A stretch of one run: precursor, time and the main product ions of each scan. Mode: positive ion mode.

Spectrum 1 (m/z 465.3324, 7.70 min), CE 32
70.0654, 2%
72.0806, 2%
86.0968, 2%
114.0911, 5%
334.2416, 3%
335.2315, 2%
352.2541, 3%
406.2934, 5%
447.3293, 2%
465.3385, 100%

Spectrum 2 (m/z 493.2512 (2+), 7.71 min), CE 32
70.0660, 25%
72.0807, 36%
79.2793, 16%
84.0814, 20%
86.0965, 100%
110.0711, 99%
129.1030, 41%
156.0779, 28%
183.1157, 18%
195.1106, 19%
201.1240, 98%
580.3096, 25%
624.3805, 29%

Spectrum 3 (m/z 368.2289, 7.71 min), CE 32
192.3419, 38%
302.7527, 42%
308.1976, 100%

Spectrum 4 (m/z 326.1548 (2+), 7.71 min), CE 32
84.0444, 7%
84.0810, 7%
86.0964, 35%
87.0993, 2%
129.0650, 2%
129.1013, 2%
132.1011, 2%
167.0122, 2%
185.0217, 2%
197.1294, 4%
205.0925, 2%
214.0957, 3%
252.1011, 4%
253.0886, 2%
260.1959, 2%
260.6070, 10%
261.1060, 3%
269.6136, 3%
270.1111, 3%
270.6378, 3%
295.0576, 2%
296.0894, 4%
314.1020, 2%
317.1495, 7%
317.6449, 6%
326.1534, 100%
335.1588, 2%
346.1049, 5%
364.1154, 5%
391.1317, 2%
392.1135, 4%
409.1598, 2%
410.1227, 5%
427.1904, 3%
520.2039, 2%
538.2153, 5%

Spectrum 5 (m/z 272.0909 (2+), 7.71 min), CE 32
60.3914, 6%
69.0698, 12%
71.4896, 8%
86.0966, 100%
88.0394, 24%
115.0751, 15%
202.9108, 9%
203.8837, 8%
210.0742, 11%
216.8885, 9%
220.8866, 7%
230.9065, 14%
231.5726, 9%
233.0710, 7%
240.0819, 19%
240.5775, 12%
249.0883, 30%
249.5908, 8%
257.9040, 15%
258.0276, 7%
258.0900, 10%
258.8998, 24%
298.9970, 27%
382.1295, 10%
540.9207, 8%

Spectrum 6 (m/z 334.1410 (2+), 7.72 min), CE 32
69.0702, 5%
84.0444, 39%
84.0810, 29%
86.0965, 100%
87.0999, 4%
129.0661, 15%
132.1017, 17%
197.1292, 49%
197.1675, 5%
198.1327, 5%
225.1246, 4%
229.0258, 4%
260.1983, 6%
266.0597, 8%
268.5939, 14%
284.0703, 18%
290.1127, 4%
294.0503, 18%
297.0564, 7%
311.0703, 6%
311.1403, 11%
311.6386, 4%
312.0644, 52%
313.0644, 7%
316.6247, 4%
325.1362, 13%
325.6335, 10%
334.1430, 61%
362.0833, 5%
380.0969, 5%
407.1078, 9%
408.1104, 4%
425.1320, 6%
443.1588, 7%
518.1736, 7%
536.1810, 10%

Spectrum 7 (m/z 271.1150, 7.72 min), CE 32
84.9600, 26%
86.0966, 46%
123.0417, 17%
137.0599, 27%
154.1236, 45%
197.0784, 100%
200.9162, 46%
228.9115, 22%
256.9073, 31%

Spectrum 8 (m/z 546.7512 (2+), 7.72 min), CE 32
84.0807, 9%
86.0964, 28%
87.0554, 6%
88.0393, 6%
110.0711, 14%
115.0876, 6%
120.0813, 100%
129.1025, 9%
132.1024, 8%
159.0764, 30%
187.0713, 15%
201.1235, 31%
229.1176, 13%
249.1236, 11%
267.1331, 29%
318.1678, 12%
357.1505, 11%
386.1797, 6%
399.2011, 6%
399.6909, 35%
400.1935, 11%
413.6826, 10%
415.1821, 12%
444.2879, 12%
472.7607, 6%
473.2212, 12%
487.2220, 8%
501.2073, 7%
502.1921, 6%
537.7992, 15%
538.3148, 11%
615.2436, 7%
616.2335, 21%
825.3752, 8%
826.3727, 29%
827.3796, 10%

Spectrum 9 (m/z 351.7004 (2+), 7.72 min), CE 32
72.0809, 100%
84.0446, 70%
84.0809, 56%
86.0962, 23%
102.0547, 42%
110.0717, 45%
118.0865, 71%
129.1023, 27%
130.0649, 36%
130.0857, 15%
147.1131, 16%
159.0918, 76%
159.1175, 12%
187.0852, 13%
240.1440, 11%
251.1154, 10%
268.1394, 27%
269.1238, 39%
270.1593, 52%
270.6597, 17%
279.1638, 29%
284.1549, 17%
286.1512, 46%
291.2326, 23%
333.5117, 14%
336.9308, 10%
339.5228, 10%
340.6534, 16%
349.6583, 16%
350.1556, 11%
371.2451, 10%
399.2355, 14%
453.2535, 14%
557.3220, 11%
567.3000, 19%
585.3134, 30%

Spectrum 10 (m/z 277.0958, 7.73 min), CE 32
72.9369, 48%
113.9686, 23%
120.0806, 34%
179.1078, 25%
190.8731, 63%
208.8844, 100%
213.0427, 50%
218.8674, 52%
231.0524, 76%
235.1687, 93%
236.8808, 53%

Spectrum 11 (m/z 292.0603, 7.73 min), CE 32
52.0661, 36%
70.8840, 31%
86.0967, 100%
110.0709, 51%
156.0750, 55%
165.0782, 51%
219.8711, 67%
261.8880, 48%
277.9211, 54%

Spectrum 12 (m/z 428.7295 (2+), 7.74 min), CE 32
70.0653, 13%
72.0809, 100%
86.0969, 8%
88.0395, 16%
96.0444, 6%
113.0714, 30%
114.0554, 15%
115.0866, 6%
141.0665, 10%
152.0718, 19%
169.0998, 6%
175.1191, 6%
181.1000, 5%
184.0744, 6%
187.1083, 14%
195.1140, 17%
212.1395, 82%
239.1515, 12%
240.1352, 27%
251.1410, 16%
274.1867, 32%
279.1366, 6%
287.1347, 16%
304.1648, 6%
334.1748, 6%
398.6925, 25%
399.1999, 8%
403.2309, 85%
404.2318, 10%
420.2106, 10%
518.2538, 38%
519.2671, 6%
528.2423, 5%
617.3251, 43%
618.3238, 10%
726.3859, 7%

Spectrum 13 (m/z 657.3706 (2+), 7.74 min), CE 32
101.0712, 30%
110.0716, 100%
120.0808, 26%
129.1024, 43%
132.1026, 29%
136.0757, 18%
138.0558, 11%
141.1027, 8%
183.1133, 8%
197.1290, 14%
201.1237, 97%
202.1255, 10%
229.1190, 15%
242.1508, 14%
243.1343, 24%
249.0982, 7%
251.1509, 7%
274.0935, 8%
462.3000, 22%
592.8210, 8%
747.4017, 8%
783.4113, 8%
783.7603, 7%
784.0845, 9%
784.7662, 8%
789.4196, 15%
789.7642, 20%
790.0972, 34%
790.4347, 24%
790.7698, 12%
795.4238, 10%
796.1050, 8%
832.4462, 8%
832.7802, 17%
833.1221, 23%
833.4545, 12%

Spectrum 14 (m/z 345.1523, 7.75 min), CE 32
86.0961, 69%
90.0413, 55%
216.7827, 71%
345.1554, 100%

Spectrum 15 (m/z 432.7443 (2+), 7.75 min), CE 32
72.3294, 17%
86.0966, 100%
89.3087, 18%
110.0702, 25%
201.1252, 25%
217.0758, 20%
272.1655, 37%
370.2350, 47%
388.2425, 54%
414.2312, 21%
751.4102, 20%

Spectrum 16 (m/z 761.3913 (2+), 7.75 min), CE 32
110.0715, 100%
120.0810, 25%
129.1021, 33%
136.0752, 31%
161.0962, 6%
195.0860, 9%
201.1261, 6%
208.1087, 7%
209.0969, 7%
244.0931, 8%
245.0777, 8%
249.0982, 8%
266.1193, 8%
302.7894, 9%
346.8816, 6%
540.2628, 6%
694.3327, 7%
729.3614, 9%
743.8881, 11%
744.3461, 10%
755.3589, 9%
756.8695, 10%
800.4389, 11%
848.3777, 26%
938.4506, 11%

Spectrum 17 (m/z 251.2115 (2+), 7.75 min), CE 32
58.0657, 28%
65.3666, 17%
86.8934, 20%
98.9842, 22%
112.1122, 43%
137.1212, 18%
188.9701, 70%
206.9792, 96%
207.0189, 19%
218.9803, 71%
236.9899, 78%
242.6976, 100%
243.1996, 24%
251.2107, 54%
302.8026, 27%
373.2840, 24%

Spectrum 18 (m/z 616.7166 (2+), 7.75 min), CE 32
86.0965, 100%
101.0710, 11%
102.0549, 15%
110.0714, 70%
120.0809, 51%
129.1024, 45%
136.0757, 46%
167.0911, 7%
185.1642, 8%
195.0866, 22%
208.1081, 7%
209.0934, 7%
226.1155, 8%
230.1074, 7%
243.1447, 7%
245.0765, 10%
249.0938, 7%
266.1245, 7%
310.6797, 9%
384.2141, 21%
398.2063, 9%
490.2521, 7%
612.8220, 9%
620.8032, 22%
621.3017, 12%
685.3260, 26%
685.8325, 20%
694.3583, 27%
694.8562, 17%
735.3801, 7%
741.8683, 10%
742.3634, 7%
743.8954, 25%
744.3853, 16%
800.4348, 14%
800.9335, 9%

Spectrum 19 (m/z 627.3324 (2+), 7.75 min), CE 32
101.0712, 16%
102.0552, 17%
110.0715, 100%
120.0810, 53%
127.0867, 6%
129.1025, 55%
136.0758, 53%
167.0921, 10%
185.1646, 9%
195.0871, 26%
208.1074, 8%
209.0939, 7%
212.0978, 6%
226.1176, 9%
229.1188, 8%
235.1455, 6%
243.1444, 6%
245.0762, 11%
249.1020, 7%
266.1255, 7%
310.6813, 7%
337.6389, 8%
384.2164, 11%
411.1742, 11%
517.2334, 8%
612.8258, 6%
620.8022, 9%
621.3105, 7%
685.3231, 11%
685.8372, 10%
694.3562, 18%
694.8555, 6%
712.3078, 7%
743.8974, 14%
744.3879, 7%
800.4321, 6%

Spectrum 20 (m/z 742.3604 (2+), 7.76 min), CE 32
110.0715, 100%
111.0737, 5%
119.0814, 6%
120.0812, 34%
127.0875, 5%
129.1027, 27%
136.0754, 19%
155.0905, 8%
156.0764, 15%
185.0907, 5%
195.0858, 15%
201.1236, 6%
226.0792, 5%
226.1564, 6%
227.0671, 5%
230.1130, 7%
244.0934, 10%
245.0779, 8%
249.0982, 5%
266.1227, 6%
345.1403, 8%
358.1598, 5%
402.1737, 6%
620.7990, 10%
621.3012, 9%
676.3145, 5%
677.0717, 9%
685.3123, 16%
685.8217, 10%
723.8391, 6%
724.3514, 10%
728.3677, 5%
732.8611, 9%
733.3669, 11%
733.8617, 5%
902.4214, 5%

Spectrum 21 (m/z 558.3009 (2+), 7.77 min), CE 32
84.0448, 10%
86.0965, 28%
87.0553, 12%
101.0710, 10%
102.0553, 7%
110.0718, 9%
129.1021, 3%
133.0609, 100%
134.0643, 3%
136.0765, 3%
171.1135, 5%
185.0921, 3%
185.1653, 12%
187.0716, 32%
203.1013, 3%
204.0982, 47%
212.1030, 5%
213.0868, 5%
213.1589, 8%
231.0989, 9%
241.0834, 4%
242.1507, 5%
243.1339, 4%
259.0928, 6%
342.1264, 3%
360.1410, 7%
470.1885, 3%
473.2213, 4%
488.1921, 3%
554.2783, 4%
572.2902, 4%
682.3445, 5%
700.3600, 8%
795.4200, 4%
813.4305, 12%
912.4909, 4%

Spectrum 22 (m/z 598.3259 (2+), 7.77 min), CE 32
84.0443, 16%
84.0809, 25%
86.0965, 100%
87.0998, 5%
101.0715, 11%
105.0660, 5%
106.0504, 8%
110.0716, 26%
120.0806, 20%
129.1023, 33%
136.0759, 5%
142.1229, 13%
157.0988, 9%
187.1440, 36%
197.1290, 17%
215.1395, 21%
216.0988, 5%
310.2129, 7%
462.2936, 10%
598.3209, 20%
653.6777, 11%
654.0003, 6%
682.0193, 6%
682.3535, 10%
682.6702, 10%
683.0100, 8%
688.0142, 18%
688.3514, 27%
688.6835, 50%
689.0154, 30%
689.3441, 7%
726.0497, 6%
726.3790, 11%
726.7222, 9%
770.9102, 7%
1032.5222, 5%

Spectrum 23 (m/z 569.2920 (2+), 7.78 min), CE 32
84.0445, 32%
84.0807, 10%
86.0966, 97%
101.0712, 35%
102.0549, 9%
110.0717, 27%
120.0808, 15%
129.1028, 12%
133.0612, 38%
185.1649, 100%
187.0702, 10%
201.1223, 9%
204.0979, 13%
213.1597, 40%
226.0797, 13%
242.1489, 8%
341.2168, 8%
349.2185, 8%
445.6998, 8%
454.2113, 30%
454.7047, 8%
463.2089, 13%
560.2911, 10%
567.2714, 9%
694.3422, 10%
696.3123, 10%
780.3358, 11%
797.3653, 38%
798.3824, 11%
890.3851, 8%
907.4216, 13%
908.4017, 29%
925.4269, 48%
926.4197, 17%
934.4670, 9%
1005.5093, 8%

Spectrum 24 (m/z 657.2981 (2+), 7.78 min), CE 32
101.0716, 30%
102.0549, 16%
110.0715, 100%
120.0810, 76%
129.1021, 57%
132.1026, 18%
136.0759, 51%
138.0549, 29%
168.0658, 17%
185.1662, 11%
197.1305, 12%
201.1236, 53%
204.0872, 22%
229.1189, 14%
233.1653, 21%
243.1388, 16%
249.1012, 10%
274.0902, 12%
366.1403, 11%
462.2917, 12%
646.3060, 16%
646.5383, 12%
648.3061, 11%
650.7121, 11%
713.3328, 18%
713.8168, 16%
762.8610, 24%
763.3644, 22%
789.0665, 11%
789.7632, 11%
790.1039, 13%
790.4224, 16%
819.4128, 11%
819.8998, 12%
832.7776, 10%
833.1113, 9%

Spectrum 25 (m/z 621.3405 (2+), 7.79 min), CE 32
102.0551, 7%
129.0664, 3%
129.1024, 73%
130.0501, 9%
130.1058, 3%
147.0767, 12%
185.1660, 3%
186.1239, 12%
195.1157, 2%
197.1286, 7%
199.0706, 3%
213.1620, 2%
217.0818, 4%
222.1238, 2%
234.1086, 13%
240.1342, 15%
258.1469, 3%
297.1555, 3%
315.1678, 2%
362.2042, 2%
419.2263, 7%
444.7628, 2%
482.2588, 2%
530.2574, 2%
548.2730, 7%
577.3355, 5%
595.3444, 9%
596.3470, 2%
612.3311, 2%
612.8347, 3%
621.3418, 100%
647.3372, 5%
694.4108, 4%
760.4171, 3%
823.4414, 2%
1008.5811, 2%

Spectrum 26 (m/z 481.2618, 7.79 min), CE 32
84.0809, 1%
481.2613, 100%

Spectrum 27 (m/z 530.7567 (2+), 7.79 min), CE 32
84.0447, 36%
84.0813, 19%
86.0603, 15%
86.0963, 58%
87.0557, 21%
102.0556, 14%
110.0717, 41%
112.0874, 21%
113.0712, 26%
129.1025, 35%
131.0825, 17%
136.0758, 16%
141.0661, 51%
159.0919, 32%
183.0772, 40%
188.0707, 71%
200.1026, 56%
205.0974, 53%
228.0983, 100%
269.1262, 17%
329.1469, 17%
399.1423, 15%
414.1919, 38%
474.2835, 20%
507.2393, 29%
513.2396, 24%
521.7531, 42%
522.2460, 73%
522.7497, 27%
530.7603, 38%
603.3217, 71%
604.3309, 19%
732.3640, 38%
733.3534, 14%
833.4183, 81%
834.4055, 29%

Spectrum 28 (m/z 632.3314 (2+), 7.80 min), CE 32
101.0709, 1%
102.0550, 5%
110.0713, 3%
129.0661, 2%
129.1024, 23%
130.0501, 4%
136.0760, 1%
147.0767, 4%
197.1288, 5%
208.1064, 2%
234.1096, 2%
240.1344, 6%
256.0894, 2%
313.1498, 2%
376.1489, 1%
396.1862, 1%
441.2072, 4%
541.2733, 2%
549.3015, 2%
566.3323, 1%
567.3303, 1%
568.3118, 1%
570.2479, 3%
577.3289, 2%
595.3478, 2%
623.3265, 2%
623.8204, 4%
624.3150, 2%
632.3320, 100%
654.3403, 1%
669.3177, 6%
670.3183, 1%
782.4051, 7%
783.4124, 2%
910.4955, 1%
1030.5603, 2%

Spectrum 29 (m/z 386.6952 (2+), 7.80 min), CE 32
61.4965, 11%
81.7853, 9%
84.0444, 100%
86.0966, 72%
101.0713, 25%
113.6977, 8%
129.0662, 10%
132.1024, 42%
141.0678, 9%
156.0765, 11%
165.2175, 9%
197.1287, 38%
213.1238, 13%
217.4988, 9%
238.4645, 10%
241.1162, 17%
242.1533, 9%
243.1312, 24%
257.1223, 11%
265.6301, 9%
323.1694, 10%
337.6592, 19%
385.1765, 11%

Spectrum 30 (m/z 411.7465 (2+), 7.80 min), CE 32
74.0598, 78%
84.0443, 43%
86.0961, 57%
102.8020, 14%
103.7531, 14%
132.1023, 25%
140.0705, 24%
185.0898, 18%
193.0349, 67%
203.1020, 43%
231.0982, 27%
272.9946, 15%
294.1677, 34%
295.1723, 63%
393.2328, 100%
394.2529, 55%
411.7446, 43%
592.3909, 63%
593.3913, 21%
721.4241, 27%

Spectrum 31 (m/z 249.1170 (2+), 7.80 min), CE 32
62.2761, 1%
62.2823, 1%
84.9599, 1%
89.0595, 1%
102.3862, 1%
145.0181, 1%
152.0602, 1%
161.0656, 3%
170.9558, 1%
174.0722, 1%
174.9000, 1%
183.0778, 3%
188.9687, 1%
189.0419, 1%
196.0852, 1%
202.8985, 1%
205.0918, 5%
207.0527, 1%
208.8830, 1%
216.9831, 1%
217.6844, 1%
227.1042, 13%
227.6051, 2%
231.0989, 1%
233.0699, 5%
234.0770, 1%
234.9560, 2%
249.1167, 100%
277.0962, 3%
321.1217, 2%
365.1523, 1%

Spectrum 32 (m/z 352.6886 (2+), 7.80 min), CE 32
67.7562, 22%
70.0649, 33%
77.8858, 23%
112.0873, 35%
116.4928, 26%
183.1131, 43%
203.1030, 26%
217.0114, 26%
236.1641, 26%
352.6899, 100%
367.2073, 31%
592.4760, 26%
682.3801, 75%
683.4005, 28%

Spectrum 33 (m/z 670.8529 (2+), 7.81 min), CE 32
101.0709, 27%
102.0553, 10%
110.0716, 100%
120.0813, 37%
129.1023, 53%
130.0505, 25%
136.0756, 52%
142.1236, 15%
147.0769, 25%
187.1441, 40%
197.1291, 32%
201.1237, 23%
215.1394, 27%
243.1393, 11%
310.2125, 13%
442.2624, 15%
443.2697, 30%
460.2833, 10%
462.2915, 20%
620.8061, 16%
634.3182, 12%
652.3311, 29%
653.3456, 16%
661.2994, 16%
661.8078, 14%
662.2762, 12%
743.8992, 13%
779.0623, 17%
779.3914, 14%
784.7291, 36%
785.0619, 55%
785.3932, 46%
785.7316, 53%
786.0640, 31%
823.0818, 10%
823.4208, 13%

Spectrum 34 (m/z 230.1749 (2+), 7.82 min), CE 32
53.9479, 21%
84.9595, 35%
89.1888, 26%
116.0715, 31%
156.1634, 22%
184.1698, 100%
199.0200, 34%
202.1283, 25%
216.0616, 66%
217.0318, 22%
308.9115, 26%

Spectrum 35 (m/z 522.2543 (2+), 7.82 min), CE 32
84.0444, 7%
87.0553, 12%
88.0395, 11%
102.0554, 7%
112.0871, 10%
113.0709, 12%
115.0870, 9%
140.0348, 8%
152.0706, 12%
157.0615, 13%
183.1133, 12%
185.0555, 9%
195.1127, 8%
201.1236, 20%
211.1078, 13%
212.1401, 33%
229.1182, 17%
239.1022, 21%
239.1513, 12%
240.1360, 27%
241.1309, 12%
251.1378, 8%
256.1288, 55%
259.0946, 11%
284.1247, 26%
310.1754, 9%
416.1783, 13%
433.2039, 12%
470.2216, 7%
532.2735, 46%
533.2794, 9%
643.3056, 8%
661.3160, 68%
662.3171, 16%
760.3843, 100%
761.3855, 26%

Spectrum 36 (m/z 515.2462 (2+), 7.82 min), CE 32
72.0809, 100%
84.0443, 6%
86.0965, 7%
87.0552, 9%
88.0390, 9%
110.0718, 6%
112.0873, 7%
113.0713, 8%
115.0868, 7%
140.0343, 7%
152.0708, 10%
157.0607, 10%
185.0562, 9%
187.1080, 14%
211.1081, 8%
212.1404, 21%
215.1014, 6%
239.1022, 17%
239.1512, 13%
240.1359, 14%
241.1302, 8%
251.1385, 10%
256.1286, 47%
259.0907, 8%
284.1243, 22%
310.1780, 8%
403.2311, 7%
416.1780, 9%
433.2055, 11%
463.2151, 12%
532.2731, 72%
533.2769, 13%
647.2997, 56%
648.3057, 11%
746.3683, 63%
747.3713, 15%

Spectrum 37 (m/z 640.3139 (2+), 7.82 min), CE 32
101.0713, 6%
102.0548, 5%
110.0716, 25%
116.0697, 3%
120.0809, 16%
129.0666, 3%
129.1023, 18%
130.0504, 3%
136.0755, 9%
161.0923, 4%
189.0874, 3%
197.1297, 3%
201.1229, 5%
233.1645, 3%
245.0796, 3%
347.1835, 3%
463.7404, 4%
468.2303, 3%
523.7612, 10%
524.2677, 4%
532.7669, 3%
543.2714, 3%
545.2789, 2%
567.2836, 3%
576.2929, 6%
616.8080, 3%
618.2943, 2%
622.8089, 3%
631.3126, 8%
631.8054, 12%
632.3061, 5%
640.3165, 100%
694.3555, 3%
744.3845, 3%
765.7313, 3%
766.0516, 4%

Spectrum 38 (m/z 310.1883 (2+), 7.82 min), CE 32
83.0600, 3%
93.0447, 2%
95.0602, 2%
109.0639, 4%
110.0714, 23%
156.0769, 5%
164.1149, 2%
170.1151, 2%
204.1477, 2%
212.1418, 4%
227.1463, 4%
234.1536, 3%
246.1725, 6%
246.6748, 3%
255.1780, 31%
255.2353, 3%
255.6766, 11%
264.1834, 16%
264.6852, 7%
264.8752, 2%
269.1769, 7%
269.6755, 4%
278.1807, 41%
278.6800, 17%
279.1797, 2%
287.1863, 79%
287.6875, 24%
287.7555, 2%
288.1941, 2%
296.9190, 3%
301.1830, 20%
301.6879, 3%
310.1900, 100%
400.2855, 3%
446.2842, 2%
464.3010, 3%

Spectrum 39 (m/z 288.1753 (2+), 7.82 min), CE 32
52.5535, 13%
62.6615, 11%
73.5210, 12%
81.7712, 11%
84.0804, 15%
84.9606, 12%
87.0553, 27%
99.0067, 12%
99.0438, 19%
209.1300, 32%
217.6437, 37%
218.1445, 23%
226.6482, 100%
227.1496, 29%
249.6539, 47%
250.1548, 18%
303.8567, 13%
352.4379, 12%
461.3051, 20%
477.0956, 14%

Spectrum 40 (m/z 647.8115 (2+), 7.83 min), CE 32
101.0708, 20%
102.0544, 19%
110.0715, 100%
120.0807, 49%
127.0879, 8%
129.0673, 9%
129.1023, 79%
136.0749, 35%
147.0771, 10%
156.0760, 8%
185.1658, 11%
187.1084, 24%
201.1241, 13%
208.1089, 9%
215.6649, 9%
229.1220, 8%
233.1656, 10%
239.1504, 13%
416.1785, 10%
462.2910, 16%
532.2744, 44%
551.2890, 8%
587.7864, 11%
596.7966, 37%
597.2856, 17%
630.3051, 9%
638.8049, 10%
639.3006, 22%
644.3313, 10%
644.5363, 9%
644.7387, 13%
644.9410, 13%
694.3660, 10%
695.3548, 9%
703.3917, 9%
743.8922, 13%

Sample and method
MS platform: Thermo Q Exactive HF-X Orbitrap
Run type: pooled QC
Sample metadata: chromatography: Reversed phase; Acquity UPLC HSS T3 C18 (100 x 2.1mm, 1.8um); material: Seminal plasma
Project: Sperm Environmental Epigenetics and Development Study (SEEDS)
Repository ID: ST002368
